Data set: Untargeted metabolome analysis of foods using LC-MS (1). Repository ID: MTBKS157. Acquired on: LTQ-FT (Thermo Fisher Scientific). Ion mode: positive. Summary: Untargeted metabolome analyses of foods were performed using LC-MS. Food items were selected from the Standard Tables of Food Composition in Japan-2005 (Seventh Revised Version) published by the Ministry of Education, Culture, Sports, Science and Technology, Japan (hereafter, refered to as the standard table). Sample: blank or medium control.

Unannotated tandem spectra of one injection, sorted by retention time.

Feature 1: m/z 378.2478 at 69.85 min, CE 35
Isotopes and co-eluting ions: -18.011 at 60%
342.7632 <100.0>
360.2880 <90.7>
361.2083 <82.5>
211.2027 <26.9>
216.7629 <25.3>
337.1437 <17.7>
328.9040 <15.5>
289.2957 <14.6>
357.2169 <14.3>
326.9810 <12.5>

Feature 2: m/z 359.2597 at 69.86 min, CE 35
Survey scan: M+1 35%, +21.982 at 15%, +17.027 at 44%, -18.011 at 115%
341.2080 <100.0>
251.1461 <18.5>
312.9584 <5.7>
323.3172 <5.7>
162.2035 <3.7>
310.2081 <2.9>
291.2507 <2.7>
179.0409 <2.7>
328.0438 <2.6>
317.7341 <2.4>

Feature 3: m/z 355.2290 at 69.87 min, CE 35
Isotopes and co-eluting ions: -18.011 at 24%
337.2793 <100.0>
313.8285 <51.5>
319.2991 <3.1>
309.1244 <1.4>
332.1903 <1.3>
346.3387 <1.1>
194.9714 <1.1>
241.1507 <1.0>

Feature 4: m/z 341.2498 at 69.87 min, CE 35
323.2256 <100.0>
247.1370 <5.5>
324.1557 <4.2>
156.8911 <3.9>
294.9787 <3.0>
146.9596 <2.8>
287.3457 <2.7>
164.1109 <2.6>
299.1660 <2.4>
307.3198 <2.4>

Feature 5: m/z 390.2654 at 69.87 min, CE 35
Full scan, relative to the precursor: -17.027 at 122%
341.2538 <100.0>
355.1073 <71.4>
373.2118 <33.0>
372.2429 <26.5>
359.1836 <22.2>
192.1936 <7.7>
337.2433 <7.3>
323.3867 <6.9>
326.9794 <6.6>
371.0098 <4.5>

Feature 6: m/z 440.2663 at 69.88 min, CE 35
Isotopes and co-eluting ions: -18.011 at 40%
353.3007 <100.0>
396.0571 <75.9>
284.1982 <68.3>
422.7037 <67.1>
251.1650 <55.9>
394.2771 <55.5>
405.1233 <46.6>
327.9839 <40.7>
338.1981 <40.7>
377.2583 <36.5>

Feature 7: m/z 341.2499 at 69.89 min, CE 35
323.2758 <100.0>
305.2773 <3.3>
191.2172 <2.1>
210.9717 <1.8>
332.2956 <1.8>
177.2159 <1.8>
217.1833 <1.5>
295.3427 <1.5>
147.0292 <1.4>
213.0545 <1.2>

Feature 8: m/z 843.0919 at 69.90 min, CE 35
800.1255 <100.0>
824.3712 <96.0>
795.8375 <67.2>
835.1932 <43.2>
797.7432 <28.8>
814.8434 <20.7>
805.4608 <19.9>
465.4553 <13.1>

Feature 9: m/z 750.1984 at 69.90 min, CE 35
619.9777 <100.0>
714.3543 <94.7>
731.9804 <92.4>
721.4623 <85.4>
664.3220 <73.5>
741.4019 <68.1>
619.2974 <60.5>
716.2903 <56.1>
413.1783 <34.9>
636.7370 <32.4>

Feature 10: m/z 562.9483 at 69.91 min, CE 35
544.8594 <100.0>
529.2725 <13.3>
527.3384 <12.4>
526.4930 <12.2>
457.4556 <10.6>
420.9740 <10.3>
504.4339 <10.2>
221.0901 <10.2>
547.7826 <10.1>
517.5147 <9.8>

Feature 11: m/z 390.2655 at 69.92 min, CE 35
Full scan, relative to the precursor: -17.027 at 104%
355.2468 <100.0>
372.9402 <86.0>
341.1888 <78.6>
268.8926 <22.7>
358.7621 <12.0>
254.9373 <11.7>
354.1977 <10.0>
139.1090 <7.9>
330.6728 <6.9>
218.9506 <5.9>

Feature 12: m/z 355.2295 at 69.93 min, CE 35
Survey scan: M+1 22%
337.2847 <100.0>
313.9269 <32.7>
309.2168 <3.2>
255.2661 <3.2>
313.1914 <2.4>
261.3266 <2.3>
227.2043 <1.6>
332.0972 <1.4>
239.1766 <1.4>
257.1464 <1.4>

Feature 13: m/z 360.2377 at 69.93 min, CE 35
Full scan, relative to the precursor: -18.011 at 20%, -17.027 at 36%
342.2461 <100.0>
343.0615 <63.1>
325.0374 <57.4>
341.2496 <39.7>
183.0248 <21.3>
235.2664 <21.2>
265.2562 <18.3>
275.2709 <13.0>
267.3273 <12.8>
289.0624 <12.2>

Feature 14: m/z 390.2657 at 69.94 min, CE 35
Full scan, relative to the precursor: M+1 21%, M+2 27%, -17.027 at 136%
341.2696 <100.0>
373.1415 <57.5>
355.2743 <39.2>
372.0946 <23.3>
354.2903 <14.6>
359.1584 <11.6>
326.9576 <9.7>
337.3601 <7.1>
225.2010 <4.5>
243.1187 <4.4>

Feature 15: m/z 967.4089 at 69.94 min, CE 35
930.6194 <100.0>
652.8942 <36.7>
891.4857 <26.4>

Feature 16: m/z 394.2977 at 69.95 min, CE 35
377.2746 <100.0>
376.4403 <73.8>
353.3065 <31.7>
151.0893 <26.4>
206.9017 <12.2>
152.9638 <12.0>
363.0022 <11.5>
215.0594 <10.4>
273.0960 <10.0>
359.1187 <8.8>

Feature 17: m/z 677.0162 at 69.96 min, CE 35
401.0549 <100.0>
658.4963 <98.4>
590.7928 <77.9>
481.0670 <51.7>
591.6122 <50.1>
659.3710 <49.4>
381.3865 <43.4>
653.4761 <42.7>
452.8181 <40.2>
342.1646 <38.0>

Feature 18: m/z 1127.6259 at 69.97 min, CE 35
1102.5330 <100.0>
363.3584 <77.1>
1117.7935 <58.4>

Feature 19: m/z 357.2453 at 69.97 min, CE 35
339.2089 <100.0>
245.2650 <7.3>
167.0496 <2.7>
267.2590 <2.1>
241.1999 <1.8>
191.0676 <1.7>
340.0452 <1.6>
257.0457 <1.5>
107.1083 <1.5>
144.9962 <1.3>

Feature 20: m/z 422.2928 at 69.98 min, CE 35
337.1958 <100.0>
404.2067 <67.4>
404.9461 <61.4>
373.0132 <45.6>
387.0562 <29.1>
369.2445 <25.3>
295.3594 <24.4>
279.2115 <22.8>
355.2740 <20.8>
391.2304 <18.6>

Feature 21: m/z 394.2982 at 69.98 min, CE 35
377.4093 <100.0>
376.3662 <39.8>
319.2253 <22.8>
345.3295 <16.2>
198.1054 <13.0>
153.0730 <10.4>
168.9830 <7.0>
228.2299 <5.9>
297.1269 <3.4>

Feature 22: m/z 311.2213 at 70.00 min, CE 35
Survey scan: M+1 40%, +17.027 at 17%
293.2480 <100.0>
275.0786 <24.2>
155.0168 <11.0>
264.9585 <10.2>
253.1322 <7.9>
226.9525 <7.2>
125.1414 <6.0>
231.2896 <5.2>
172.9047 <4.7>
237.1791 <4.4>

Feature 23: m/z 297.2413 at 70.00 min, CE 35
279.1800 <100.0>
239.0178 <6.6>
261.1933 <6.0>
196.8373 <3.8>
237.2121 <3.2>
255.2497 <3.1>
243.1203 <2.9>
253.2803 <2.5>
210.8412 <2.1>
153.0358 <2.0>

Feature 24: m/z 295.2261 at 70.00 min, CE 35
277.2305 <100.0>
274.9535 <18.3>
253.1311 <13.6>
259.0896 <12.3>
202.1130 <9.0>
217.0341 <7.8>
175.0159 <7.4>
152.8541 <7.0>
280.1105 <6.8>
250.1845 <5.9>

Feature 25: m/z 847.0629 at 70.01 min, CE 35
800.3093 <100.0>
780.8442 <82.3>
371.0800 <75.0>
695.1474 <61.1>
829.2964 <48.4>
760.2510 <45.2>
483.7973 <37.9>
369.0808 <33.7>
571.2899 <26.9>
248.9733 <22.6>

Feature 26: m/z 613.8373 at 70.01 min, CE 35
586.3376 <100.0>
572.2502 <91.3>
594.7791 <89.2>
504.6624 <66.8>
559.3369 <59.5>
337.3719 <49.8>
219.1239 <42.9>
595.7272 <41.6>
496.0148 <31.3>
577.0323 <29.4>

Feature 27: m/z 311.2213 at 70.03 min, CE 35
293.1362 <100.0>
275.2162 <18.0>
253.0369 <5.7>
181.0206 <4.6>
283.3420 <4.4>
235.0011 <3.9>
269.2228 <3.6>
187.2061 <3.1>
267.1594 <2.8>
295.2639 <2.3>

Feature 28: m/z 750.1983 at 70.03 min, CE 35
694.5027 <100.0>
709.2536 <96.2>
731.6083 <51.9>
244.2879 <8.3>

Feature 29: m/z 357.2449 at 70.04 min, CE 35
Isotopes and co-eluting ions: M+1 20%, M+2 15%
339.2611 <100.0>
315.9298 <5.5>
245.1144 <3.2>
235.0930 <1.8>
151.0670 <1.8>
171.1050 <1.7>
142.9688 <1.7>
211.0002 <1.7>
297.2319 <1.6>
161.1568 <1.4>

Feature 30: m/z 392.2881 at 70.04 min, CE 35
343.3042 <100.0>
279.9331 <84.3>
374.2379 <57.4>
260.8117 <54.2>
148.9300 <47.5>
150.1277 <43.8>
347.9847 <30.2>
165.1463 <28.7>
375.1096 <26.5>
167.9156 <23.4>
